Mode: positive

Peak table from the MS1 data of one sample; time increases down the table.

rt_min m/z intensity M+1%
11.12 391.801 8.1e0 -
11.14 116.972 1.5e1 -
11.14 108.964 1.3e1 -
11.14 144.988 7.8e0 -
11.14 215.892 4.1e0 -
11.16 181.923 2.1e1 -
11.16 110.972 9.8e0 -
11.16 503.153 4.1e0 -
11.17 182.962 2.8e1 -
11.17 111.520 2.2e1 -
11.17 112.516 1.2e1 -
11.19 185.920 2.4e1 -
11.21 245.875 2.3e1 -
11.21 130.967 1.3e1 -
11.21 133.928 1.0e1 -
11.21 159.964 9.1e0 -
11.21 100.841 6.4e0 -
11.22 114.958 2.5e1 -
11.22 154.966 2.3e1 -
11.22 102.008 1.4e1 -
11.22 179.065 1.2e1 -
11.22 106.908 9.1e0 -
11.22 200.200 7.1e0 -
11.22 211.435 5.1e0 -
11.24 252.859 1.4e1 -
11.24 259.856 6.8e0 -
11.26 100.455 1.0e1 -
11.26 260.887 1.0e1 -
11.26 101.689 4.1e0 -
11.27 128.031 1.3e1 -
11.27 101.549 6.1e0 -
11.29 189.927 1.8e1 -
11.29 183.924 1.6e1 -
11.29 110.977 1.1e1 -
11.29 118.961 1.0e1 -
11.29 293.888 9.1e0 -
11.34 154.969 2.5e1 -
11.34 223.985 1.4e1 -
11.34 176.951 8.1e0 -
11.34 101.442 6.2e0 -
11.34 101.281 5.5e0 -
11.34 177.052 5.1e0 -
11.36 142.987 3.0e1 -
11.36 124.962 1.4e1 -
11.36 313.899 1.2e1 -
11.36 153.124 9.2e0 -
11.36 146.958 9.1e0 -
11.36 128.035 9.1e0 -
11.36 258.883 8.7e0 -
11.38 291.889 2.2e1 -
11.38 281.050 1.3e1 -
11.38 118.957 6.1e0 -
11.38 100.247 5.9e0 -
11.39 100.961 2.1e1 -
11.39 298.077 6.5e0 -
11.39 106.903 5.1e0 -
11.41 241.882 2.6e1 -
11.43 187.923 3.0e1 -
11.43 125.964 1.8e1 -
11.43 171.145 1.0e1 -
11.43 161.968 9.1e0 -
11.44 154.967 2.7e1 -
11.44 189.923 1.6e1 -
11.44 109.513 1.0e1 -
11.44 179.069 9.1e0 -
11.46 128.952 1.3e1 -
11.46 133.930 1.3e1 -
11.46 100.746 8.1e0 -
11.48 188.968 8.9e0 -
11.48 108.904 7.1e0 -
11.48 247.873 5.1e0 -
11.50 100.147 8.3e0 -
11.50 110.980 7.5e0 -
11.51 102.959 1.4e1 -
11.51 100.217 7.1e0 -
11.51 102.087 7.1e0 -
11.53 153.959 1.6e1 -
11.55 108.516 1.9e1 -
11.55 179.073 8.3e0 -
11.56 185.922 2.2e1 -
11.56 106.902 7.1e0 -
11.56 156.960 7.1e0 -
11.58 149.932 2.4e1 -
11.58 109.969 1.7e1 -
11.58 111.518 1.6e1 -
11.58 100.761 6.1e0 -
11.58 177.055 5.1e0 -
11.60 125.965 1.6e1 -
11.60 366.320 5.1e0 -
11.61 100.957 2.9e1 -
11.61 187.922 2.8e1 -
11.61 263.888 6.1e0 -
11.61 260.882 6.1e0 -
11.63 133.926 8.1e0 -
11.63 171.150 8.1e0 -
11.63 101.447 4.1e0 -
11.65 108.962 1.5e1 -
11.65 179.065 9.1e0 -
11.67 306.879 1.1e1 -
11.67 102.008 1.1e1 -
